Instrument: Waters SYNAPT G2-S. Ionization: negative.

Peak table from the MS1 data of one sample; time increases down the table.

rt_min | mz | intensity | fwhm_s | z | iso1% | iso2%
5.86 | 343.043 | 9.9e2 | 6 | - | - | -
5.86 | 157.123 | 9.9e2 | 7 | - | - | -
5.86 | 497.072 | 8.2e2 | 28 | - | - | -
5.86 | 291.143 | 6.4e2 | 4 | - | - | -
5.86 | 284.033 | 5.9e2 | 7 | - | - | -
5.86 | 116.928 | 5.2e2 | 32 | - | - | -
5.86 | 405.069 | 4.6e2 | 12 | - | - | -
5.86 | 199.996 | 3.8e2 | 14 | - | - | -
5.86 | 193.035 | 3.6e2 | 17 | - | - | -
5.86 | 265.143 | 3.5e2 | 13 | - | - | -
5.86 | 203.082 | 3.3e2 | 14 | - | - | -
5.86 | 191.020 | 3.0e2 | 8 | - | - | -
5.86 | 252.041 | 2.9e2 | 11 | - | - | -
5.86 | 461.234 | 2.2e2 | 11 | - | - | -
5.89 | 557.128 | 3.4e3 | 28 | 1 | 34 | -
5.89 | 335.003 | 2.4e3 | 11 | - | - | -
5.89 | 119.050 | 1.9e3 | 14 | - | - | -
5.89 | 362.161 | 1.2e3 | 7 | - | - | -
5.89 | 441.175 | 1.0e3 | 7 | - | - | -
5.89 | 503.080 | 7.7e2 | 4 | - | - | -
5.89 | 525.149 | 7.1e2 | 5 | - | - | -
5.89 | 417.209 | 6.9e2 | 15 | - | - | -
5.89 | 475.085 | 6.6e2 | 5 | - | - | -
5.89 | 401.177 | 5.6e2 | 6 | - | - | -
5.89 | 369.117 | 5.6e2 | 10 | - | - | -
5.89 | 365.030 | 5.1e2 | 11 | - | - | -
5.89 | 242.996 | 4.5e2 | 18 | - | - | -
5.89 | 427.196 | 4.1e2 | 14 | - | - | -
5.89 | 379.176 | 3.8e2 | 11 | - | - | -
5.89 | 336.145 | 3.3e2 | 19 | - | - | -
5.89 | 418.206 | 3.3e2 | 6 | - | - | -
5.89 | 407.134 | 2.6e2 | 12 | - | - | -
5.89 | 229.144 | 2.4e2 | 11 | - | - | -
5.89 | 271.025 | 2.3e2 | 6 | - | - | -
5.89 | 317.106 | 2.2e2 | 8 | - | - | -
5.91 | 431.188 | 1.4e3 | 6 | - | - | -
5.91 | 363.200 | 1.2e3 | 6 | - | - | -
5.91 | 823.309 | 7.4e2 | 6 | - | - | -
5.91 | 244.155 | 6.4e2 | 6 | - | - | -
5.91 | 211.098 | 5.5e2 | 6 | - | - | -
5.91 | 292.121 | 4.1e2 | 9 | - | - | -
5.91 | 495.219 | 3.8e2 | 13 | - | - | -
5.91 | 649.110 | 3.6e2 | 10 | - | - | -
5.91 | 393.077 | 2.5e2 | 17 | - | - | -
5.92 | 427.157 | 2.2e3 | 4 | - | - | -
5.92 | 353.102 | 2.1e3 | 3 | - | - | -
5.92 | 404.171 | 2.1e3 | 13 | 1 | 31 | -
5.92 | 269.045 | 2.0e3 | 11 | 1 | 16 | -
5.92 | 445.241 | 1.7e3 | 4 | - | - | -
5.92 | 389.178 | 1.4e3 | 5 | - | - | -
5.92 | 445.204 | 1.3e3 | 4 | - | - | -
5.92 | 407.171 | 1.1e3 | 3 | - | - | -
5.92 | 407.005 | 1.1e3 | 12 | - | - | -
5.92 | 403.194 | 7.5e2 | 7 | - | - | -
5.92 | 318.135 | 7.1e2 | 7 | - | - | -
5.92 | 227.128 | 6.6e2 | 7 | - | - | -
5.92 | 325.091 | 6.4e2 | 18 | - | - | -
5.92 | 325.128 | 4.0e2 | 10 | - | - | -
5.92 | 357.152 | 3.9e2 | 7 | - | - | -
5.92 | 387.127 | 3.9e2 | 9 | - | - | -
5.92 | 353.031 | 3.3e2 | 17 | - | - | -
5.92 | 527.039 | 3.2e2 | 5 | - | - | -
5.92 | 243.160 | 3.2e2 | 6 | - | - | -
5.92 | 295.154 | 3.1e2 | 9 | - | - | -
5.92 | 317.195 | 3.0e2 | 8 | - | - | -
5.92 | 370.961 | 2.5e2 | 9 | - | - | -
5.92 | 287.060 | 2.3e2 | 7 | - | - | -
5.92 | 322.070 | 2.3e2 | 6 | - | - | -
5.94 | 627.129 | 2.4e3 | 12 | 1 | 42 | -
5.94 | 404.172 | 2.3e3 | 11 | 1 | 28 | -
5.94 | 284.149 | 2.0e3 | 4 | - | - | -
5.94 | 508.218 | 1.6e3 | 4 | - | - | -
5.94 | 563.265 | 1.2e3 | 3 | - | - | -
5.94 | 413.178 | 1.0e3 | 9 | 1 | 27 | -
5.94 | 373.184 | 9.8e2 | 11 | - | - | -
5.94 | 340.035 | 9.6e2 | 6 | - | - | -
5.94 | 425.179 | 7.3e2 | 7 | - | - | -
5.94 | 332.152 | 5.1e2 | 9 | - | - | -
5.94 | 397.185 | 5.0e2 | 17 | - | - | -
5.94 | 427.190 | 4.0e2 | 10 | - | - | -
5.94 | 411.162 | 3.3e2 | 8 | - | - | -
5.94 | 342.112 | 2.5e2 | 6 | - | - | -
5.94 | 370.981 | 2.3e2 | 11 | - | - | -
5.94 | 260.986 | 2.3e2 | 22 | - | - | -
5.96 | 303.216 | 1.6e3 | 3 | - | - | -
5.96 | 281.102 | 1.1e3 | 13 | 1 | 22 | -
5.96 | 239.070 | 1.1e3 | 4 | - | - | -
5.96 | 453.173 | 1.0e3 | 3 | - | - | -
5.96 | 390.186 | 5.1e2 | 6 | - | - | -
5.96 | 240.123 | 3.7e2 | 7 | - | - | -
5.96 | 559.129 | 3.3e2 | 5 | - | - | -
5.96 | 510.234 | 3.2e2 | 14 | - | - | -
5.96 | 443.223 | 3.2e2 | 14 | - | - | -
5.96 | 543.039 | 2.9e2 | 15 | - | - | -
5.96 | 363.146 | 2.5e2 | 10 | - | - | -
5.96 | 331.133 | 2.4e2 | 5 | - | - | -
5.96 | 273.076 | 2.3e2 | 9 | - | - | -
5.98 | 137.024 | 1.2e3 | 9 | - | - | -
5.98 | 267.122 | 1.2e3 | 5 | - | - | -
5.98 | 183.102 | 7.2e2 | 4 | - | - | -
5.98 | 137.061 | 5.6e2 | 14 | - | - | -
5.98 | 529.060 | 4.6e2 | 14 | - | - | -
5.98 | 212.002 | 2.9e2 | 12 | - | - | -
5.98 | 555.110 | 2.5e2 | 13 | - | - | -
5.98 | 585.048 | 2.3e2 | 5 | - | - | -
5.99 | 155.107 | 9.5e2 | 4 | - | - | -
5.99 | 416.190 | 8.9e2 | 4 | - | - | -
5.99 | 403.158 | 8.8e2 | 3 | - | - | -
5.99 | 306.993 | 8.1e2 | 8 | - | - | -
5.99 | 303.145 | 7.3e2 | 5 | - | - | -
5.99 | 297.136 | 4.2e2 | 5 | - | - | -
5.99 | 162.023 | 3.5e2 | 14 | - | - | -
5.99 | 405.211 | 3.4e2 | 7 | - | - | -
5.99 | 227.038 | 3.0e2 | 9 | - | - | -
5.99 | 219.015 | 2.5e2 | 6 | - | - | -
5.99 | 178.051 | 2.4e2 | 8 | - | - | -
5.99 | 282.007 | 2.4e2 | 7 | - | - | -
5.99 | 285.005 | 2.3e2 | 6 | - | - | -
6.01 | 413.215 | 3.6e3 | 3 | - | - | -
6.01 | 197.154 | 3.6e3 | 4 | - | - | -
6.01 | 513.066 | 1.4e3 | 15 | - | - | -
6.01 | 349.164 | 1.2e3 | 10 | - | - | -
6.01 | 378.156 | 1.1e3 | 10 | - | - | -
6.01 | 455.186 | 1.1e3 | 3 | - | - | -
6.01 | 456.984 | 1.1e3 | 8 | - | - | -
6.01 | 407.168 | 9.3e2 | 3 | - | - | -
6.01 | 507.149 | 9.2e2 | 4 | - | - | -
6.01 | 401.180 | 8.5e2 | 6 | - | - | -
6.01 | 269.138 | 7.1e2 | 11 | - | - | -
6.01 | 409.183 | 6.8e2 | 7 | - | - | -
6.01 | 267.160 | 6.2e2 | 4 | - | - | -
6.01 | 285.168 | 5.1e2 | 4 | - | - | -
6.01 | 134.895 | 4.2e2 | 74 | - | - | -
6.01 | 257.046 | 3.5e2 | 4 | - | - | -
6.01 | 420.988 | 3.1e2 | 7 | - | - | -
6.01 | 214.965 | 2.8e2 | 20 | - | - | -
6.03 | 285.079 | 2.9e3 | 6 | - | - | -
6.03 | 268.154 | 2.4e3 | 5 | - | - | -
6.03 | 332.115 | 2.3e3 | 5 | - | - | -
6.03 | 200.128 | 1.6e3 | 3 | - | - | -
6.03 | 305.015 | 1.3e3 | 8 | - | - | -
6.03 | 284.150 | 1.1e3 | 3 | - | - | -
6.03 | 232.975 | 1.0e3 | 26 | - | - | -
6.03 | 275.004 | 8.4e2 | 17 | - | - | -
6.03 | 273.169 | 8.0e2 | 5 | - | - | -
6.03 | 541.098 | 6.3e2 | 11 | 1 | 45 | -
6.03 | 386.161 | 4.5e2 | 3 | - | - | -
6.03 | 405.022 | 3.8e2 | 8 | - | - | -
6.03 | 583.068 | 3.8e2 | 5 | - | - | -
6.03 | 381.024 | 3.1e2 | 6 | - | - | -
6.04 | 388.177 | 2.8e3 | 5 | 1 | 27 | -
6.04 | 281.138 | 2.7e3 | 8 | - | - | -
6.04 | 250.111 | 2.3e3 | 5 | - | - | -
6.04 | 358.131 | 2.1e3 | 5 | - | - | -
6.04 | 431.225 | 1.6e3 | 4 | - | - | -
6.04 | 251.095 | 1.5e3 | 6 | - | - | -
6.04 | 367.047 | 1.3e3 | 5 | - | - | -
6.04 | 411.200 | 1.2e3 | 4 | - | - | -
6.04 | 346.131 | 1.0e3 | 6 | - | - | -
6.04 | 313.164 | 5.1e2 | 11 | - | - | -
6.04 | 344.152 | 5.0e2 | 9 | - | - | -
6.04 | 181.053 | 4.4e2 | 10 | - | - | -
6.04 | 342.136 | 3.9e2 | 5 | - | - | -
6.07 | 419.225 | 1.7e3 | 5 | - | - | -
6.07 | 299.055 | 7.6e2 | 8 | - | - | -
6.09 | 402.167 | 3.1e3 | 6 | - | - | -
6.09 | 435.093 | 7.0e2 | 6 | - | - | -
6.11 | 441.207 | 7.4e2 | 7 | - | - | -
6.11 | 434.806 | 7.0e2 | 4 | - | - | -
6.11 | 445.167 | 6.8e2 | 8 | - | - | -
6.11 | 684.724 | 5.9e2 | 4 | - | - | -
6.12 | 438.870 | 2.3e3 | 6 | - | - | -
6.12 | 438.934 | 1.6e3 | 5 | - | - | -
6.12 | 438.855 | 1.5e3 | 5 | - | - | -
6.12 | 438.981 | 1.2e3 | 7 | - | - | -
6.12 | 690.355 | 1.1e3 | 5 | - | - | -
6.12 | 439.015 | 1.1e3 | 6 | - | - | -
6.12 | 445.079 | 1.0e3 | 5 | - | - | -
6.12 | 444.991 | 9.1e2 | 3 | - | - | -
6.12 | 438.812 | 7.9e2 | 7 | 3 | 123 | -
6.12 | 690.087 | 7.5e2 | 6 | - | - | -
6.12 | 437.999 | 7.3e2 | 6 | - | - | -
6.12 | 909.284 | 7.1e2 | 5 | - | - | -
6.12 | 909.215 | 6.9e2 | 5 | - | - | -
6.12 | 434.849 | 5.9e2 | 8 | - | - | -
6.12 | 698.653 | 5.6e2 | 5 | - | - | -
6.12 | 434.958 | 5.5e2 | 5 | - | - | -
6.12 | 910.103 | 5.1e2 | 4 | - | - | -
6.14 | 438.956 | 2.4e3 | 4 | - | - | -
6.14 | 690.030 | 1.6e3 | 5 | - | - | -
6.14 | 439.129 | 1.6e3 | 5 | - | - | -
6.14 | 439.045 | 1.5e3 | 4 | - | - | -
6.14 | 439.108 | 1.4e3 | 4 | - | - | -
6.14 | 690.589 | 1.2e3 | 5 | - | - | -
6.14 | 439.095 | 1.2e3 | 5 | - | - | -
6.14 | 438.668 | 1.2e3 | 5 | 2 | 59 | -
6.14 | 437.802 | 1.1e3 | 3 | - | - | -
6.14 | 437.975 | 1.1e3 | 5 | - | - | -
6.14 | 438.692 | 1.0e3 | 5 | 3 | 116 | -
6.14 | 690.522 | 9.7e2 | 5 | - | - | -
6.14 | 909.416 | 9.4e2 | 5 | - | - | -
6.14 | 689.997 | 8.9e2 | 5 | - | - | -
6.14 | 690.270 | 8.1e2 | 7 | - | - | -
6.14 | 909.385 | 7.5e2 | 6 | - | - | -
6.14 | 438.078 | 7.2e2 | 6 | - | - | -
6.14 | 689.835 | 7.2e2 | 5 | - | - | -
6.14 | 688.700 | 6.5e2 | 5 | - | - | -
6.14 | 690.225 | 6.0e2 | 5 | - | - | -
6.14 | 444.149 | 5.7e2 | 7 | - | - | -
6.16 | 439.259 | 1.3e3 | 4 | - | - | -
6.16 | 439.227 | 1.1e3 | 5 | - | - | -
6.16 | 438.035 | 1.0e3 | 5 | - | - | -
6.16 | 445.205 | 7.4e2 | 9 | - | - | -
6.16 | 909.997 | 5.7e2 | 5 | - | - | -
6.16 | 690.629 | 5.0e2 | 5 | - | - | -
6.16 | 909.475 | 5.0e2 | 6 | - | - | -
6.16 | 689.387 | 4.8e2 | 5 | - | - | -
6.18 | 445.023 | 8.5e2 | 5 | - | - | -
6.18 | 909.786 | 5.8e2 | 5 | - | - | -
6.18 | 439.347 | 5.8e2 | 5 | - | - | -
6.21 | 431.225 | 3.6e3 | 7 | - | - | -
6.21 | 381.157 | 2.0e3 | 8 | - | - | -
6.21 | 213.112 | 1.8e3 | 13 | - | - | -
6.23 | 375.200 | 2.3e3 | 7 | - | - | -
6.23 | 348.147 | 2.2e3 | 5 | - | - | -
6.23 | 459.222 | 4.2e2 | 8 | - | - | -
6.26 | 401.179 | 3.3e3 | 7 | - | - | -
6.26 | 257.081 | 1.6e3 | 9 | - | - | -
6.26 | 271.154 | 8.4e2 | 9 | - | - | -
6.26 | 367.046 | 4.9e2 | 5 | - | - | -
6.26 | 431.187 | 3.2e2 | 7 | - | - | -
6.27 | 489.063 | 1.6e3 | 5 | - | - | -
6.27 | 392.132 | 1.1e3 | 5 | - | - | -
6.27 | 411.199 | 1.0e3 | 8 | - | - | -
6.27 | 291.088 | 3.3e2 | 24 | - | - | -
6.29 | 255.159 | 2.0e3 | 8 | - | - | -
6.29 | 429.208 | 1.1e3 | 5 | - | - | -
6.29 | 284.149 | 7.1e2 | 7 | - | - | -
6.29 | 201.022 | 6.5e2 | 11 | - | - | -
6.29 | 419.008 | 3.9e2 | 11 | - | - | -
6.29 | 321.621 | 3.9e2 | 10 | - | - | -
6.29 | 399.163 | 2.8e2 | 8 | - | - | -
6.29 | 147.044 | 2.4e2 | 29 | - | - | -
6.31 | 475.084 | 2.5e3 | 7 | - | - | -
6.31 | 113.024 | 2.5e3 | 7 | - | - | -
6.31 | 665.069 | 2.2e3 | 7 | 1 | 28 | 16
6.31 | 423.124 | 1.8e3 | 3 | - | - | -
6.31 | 371.129 | 1.6e3 | 5 | - | - | -
6.31 | 541.096 | 5.0e2 | 11 | - | - | -
6.32 | 241.086 | 3.2e3 | 12 | 1 | 15 | -
6.32 | 473.068 | 3.2e3 | 3 | - | - | -
6.32 | 263.004 | 2.5e3 | 10 | 1 | 13 | 13
6.32 | 440.989 | 2.0e3 | 14 | 1 | 19 | 16
6.32 | 411.163 | 9.9e2 | 6 | - | - | -
6.32 | 371.205 | 9.7e2 | 3 | - | - | -
6.32 | 425.178 | 7.2e2 | 13 | - | - | -
6.32 | 389.028 | 7.1e2 | 14 | - | - | -
6.32 | 417.210 | 6.8e2 | 6 | - | - | -
6.32 | 272.094 | 5.9e2 | 10 | - | - | -
6.32 | 119.050 | 5.8e2 | 6 | - | - | -
6.32 | 681.045 | 4.9e2 | 4 | - | - | -
6.32 | 321.736 | 4.9e2 | 5 | - | - | -
6.32 | 321.608 | 4.1e2 | 5 | - | - | -
6.32 | 400.997 | 3.1e2 | 11 | - | - | -
6.32 | 321.686 | 3.0e2 | 9 | - | - | -
6.32 | 364.995 | 2.8e2 | 9 | - | - | -
6.34 | 343.023 | 2.3e3 | 9 | 1 | 24 | -
6.34 | 375.199 | 2.1e3 | 4 | - | - | -
6.34 | 285.075 | 1.9e3 | 3 | - | - | -
6.34 | 385.183 | 1.5e3 | 5 | - | - | -
6.34 | 292.121 | 1.4e3 | 4 | - | - | -
6.34 | 783.148 | 1.4e3 | 3 | - | - | -
6.34 | 214.144 | 1.4e3 | 5 | - | - | -
6.34 | 495.218 | 9.8e2 | 9 | - | - | -
6.34 | 525.229 | 9.6e2 | 5 | - | - | -
6.34 | 121.029 | 9.4e2 | 14 | - | - | -
6.34 | 393.062 | 8.6e2 | 10 | - | - | -
6.34 | 643.087 | 7.7e2 | 7 | 1 | 36 | -
6.34 | 660.114 | 6.6e2 | 9 | - | - | -
6.34 | 135.045 | 6.6e2 | 17 | - | - | -
6.34 | 357.154 | 6.2e2 | 6 | - | - | -
6.34 | 456.962 | 5.9e2 | 6 | - | - | -
6.34 | 527.043 | 4.6e2 | 11 | - | - | -
6.34 | 433.205 | 4.4e2 | 15 | - | - | -
6.34 | 321.661 | 4.3e2 | 6 | - | - | -
6.34 | 311.148 | 4.1e2 | 10 | - | - | -
6.34 | 555.111 | 3.3e2 | 24 | - | - | -
6.34 | 361.184 | 3.1e2 | 13 | - | - | -
6.36 | 175.024 | 2.8e3 | 8 | - | - | -
6.36 | 282.133 | 2.6e3 | 4 | - | - | -
6.36 | 551.113 | 2.2e3 | 6 | - | - | -
6.36 | 258.991 | 1.7e3 | 83 | - | - | -
6.36 | 375.154 | 1.4e3 | 5 | - | - | -
6.36 | 240.123 | 7.8e2 | 7 | - | - | -
6.36 | 404.993 | 7.6e2 | 11 | - | - | -
6.36 | 407.168 | 6.2e2 | 7 | - | - | -
6.36 | 253.049 | 2.9e2 | 7 | - | - | -
6.38 | 304.120 | 3.2e3 | 6 | - | - | -
6.38 | 348.147 | 2.3e3 | 4 | - | - | -
6.38 | 267.122 | 1.0e3 | 6 | - | - | -
6.38 | 399.199 | 9.2e2 | 7 | - | - | -
6.38 | 455.187 | 8.7e2 | 7 | - | - | -
6.38 | 414.218 | 7.8e2 | 10 | - | - | -
6.38 | 413.177 | 6.8e2 | 14 | - | - | -
6.38 | 405.152 | 4.2e2 | 9 | - | - | -
6.38 | 321.637 | 4.0e2 | 8 | - | - | -
6.38 | 358.997 | 3.6e2 | 10 | - | - | -
6.39 | 429.172 | 1.4e3 | 13 | 1 | 29 | -
6.39 | 389.177 | 9.5e2 | 9 | - | - | -
6.39 | 249.115 | 7.8e2 | 6 | - | - | -
6.39 | 362.142 | 5.1e2 | 10 | - | - | -
6.39 | 557.126 | 4.7e2 | 6 | - | - | -
6.39 | 443.225 | 2.7e2 | 11 | - | - | -
6.41 | 377.067 | 2.1e3 | 13 | 1 | 18 | -
6.41 | 245.011 | 1.7e3 | 13 | 1 | 17 | -
6.41 | 149.060 | 1.2e3 | 9 | - | - | -
6.41 | 319.047 | 1.2e3 | 10 | 1 | 21 | -
6.41 | 437.178 | 9.6e2 | 7 | - | - | -
6.41 | 346.130 | 8.9e2 | 7 | - | - | -
6.41 | 235.133 | 5.5e2 | 11 | - | - | -
6.41 | 403.192 | 4.6e2 | 7 | - | - | -
6.41 | 354.188 | 3.7e2 | 7 | - | - | -
6.41 | 317.141 | 3.6e2 | 9 | - | - | -
6.41 | 395.168 | 3.3e2 | 11 | - | - | -
6.41 | 200.499 | 3.1e2 | 8 | - | - | -
6.41 | 215.001 | 2.6e2 | 10 | - | - | -
6.44 | 358.130 | 3.4e3 | 5 | - | - | -
6.44 | 431.225 | 1.8e3 | 5 | - | - | -
6.44 | 364.177 | 1.7e3 | 5 | - | - | -
6.44 | 457.204 | 1.0e3 | 6 | - | - | -
6.44 | 378.156 | 6.3e2 | 20 | - | - | -
6.44 | 163.039 | 4.1e2 | 5 | - | - | -
6.44 | 310.164 | 3.3e2 | 11 | - | - | -
6.46 | 283.059 | 2.3e3 | 3 | - | - | -
6.46 | 515.151 | 1.4e3 | 5 | - | - | -
6.46 | 258.170 | 7.1e2 | 10 | - | - | -
6.46 | 389.215 | 5.4e2 | 12 | - | - | -
6.46 | 469.198 | 4.5e2 | 6 | - | - | -
6.46 | 284.148 | 3.8e2 | 4 | - | - | -
6.46 | 476.086 | 3.5e2 | 8 | - | - | -
6.46 | 257.138 | 2.8e2 | 8 | - | - | -
6.46 | 527.243 | 2.3e2 | 7 | - | - | -
6.47 | 388.177 | 1.1e3 | 6 | - | - | -
6.47 | 362.162 | 7.7e2 | 8 | - | - | -
6.47 | 299.185 | 4.1e2 | 32 | - | - | -
6.47 | 527.079 | 3.7e2 | 10 | - | - | -
6.47 | 309.133 | 2.9e2 | 25 | - | - | -
6.47 | 244.099 | 2.9e2 | 5 | - | - | -
6.47 | 323.147 | 2.2e2 | 9 | - | - | -
6.49 | 413.215 | 3.4e3 | 4 | - | - | -
6.49 | 427.194 | 2.3e3 | 5 | 1 | 20 | -
6.49 | 411.198 | 1.1e3 | 6 | - | - | -
6.49 | 441.081 | 4.9e2 | 8 | - | - | -
6.49 | 468.946 | 4.6e2 | 5 | - | - | -
6.49 | 320.152 | 3.1e2 | 10 | - | - | -
6.49 | 314.103 | 2.7e2 | 6 | - | - | -
6.51 | 345.147 | 2.2e3 | 5 | - | - | -
6.51 | 215.129 | 1.4e3 | 6 | - | - | -
6.51 | 307.030 | 1.3e3 | 9 | - | - | -
6.51 | 391.194 | 4.0e2 | 16 | - | - | -
6.51 | 465.211 | 2.7e2 | 16 | - | - | -
6.52 | 253.143 | 3.5e3 | 4 | - | - | -
6.52 | 255.159 | 1.1e3 | 5 | - | - | -
6.52 | 295.154 | 9.6e2 | 5 | - | - | -
6.52 | 226.017 | 8.1e2 | 8 | - | - | -
6.52 | 265.143 | 7.5e2 | 7 | - | - | -
6.52 | 196.097 | 6.8e2 | 5 | - | - | -
6.52 | 386.161 | 5.2e2 | 3 | - | - | -
6.52 | 447.110 | 5.1e2 | 8 | - | - | -
6.52 | 313.164 | 4.8e2 | 12 | - | - | -
6.52 | 277.144 | 2.3e2 | 8 | - | - | -
6.54 | 419.225 | 1.3e3 | 12 | - | - | -
6.54 | 248.128 | 1.3e3 | 4 | - | - | -
6.54 | 116.035 | 1.1e3 | 4 | - | - | -
6.54 | 201.113 | 1.1e3 | 5 | - | - | -
6.54 | 397.144 | 9.4e2 | 8 | - | - | -
6.54 | 437.177 | 9.1e2 | 5 | - | - | -
6.54 | 331.164 | 8.7e2 | 6 | - | - | -
6.54 | 349.201 | 7.7e2 | 5 | - | - | -
6.54 | 351.007 | 6.8e2 | 8 | - | - | -
6.54 | 217.017 | 5.4e2 | 13 | - | - | -
6.54 | 315.179 | 4.7e2 | 9 | - | - | -
6.54 | 299.055 | 3.6e2 | 12 | - | - | -
6.56 | 270.169 | 1.9e3 | 4 | - | - | -
6.56 | 356.151 | 1.2e3 | 7 | - | - | -
6.56 | 243.032 | 8.2e2 | 8 | - | - | -
6.56 | 350.197 | 8.0e2 | 4 | - | - | -
6.56 | 369.119 | 6.9e2 | 5 | - | - | -
6.56 | 499.171 | 4.6e2 | 11 | - | - | -
6.56 | 181.123 | 4.0e2 | 10 | - | - | -
6.56 | 373.183 | 3.7e2 | 24 | - | - | -
6.56 | 285.039 | 3.6e2 | 12 | - | - | -
6.56 | 379.010 | 3.4e2 | 11 | - | - | -
6.56 | 237.148 | 2.4e2 | 9 | - | - | -
6.58 | 215.127 | 3.2e3 | 4 | - | - | -
6.58 | 403.230 | 2.7e3 | 5 | - | - | -
6.58 | 421.186 | 8.6e2 | 4 | - | - | -
6.58 | 333.147 | 5.4e2 | 8 | - | - | -
6.58 | 116.928 | 5.3e2 | 13 | - | - | -
6.58 | 279.158 | 5.2e2 | 7 | - | - | -
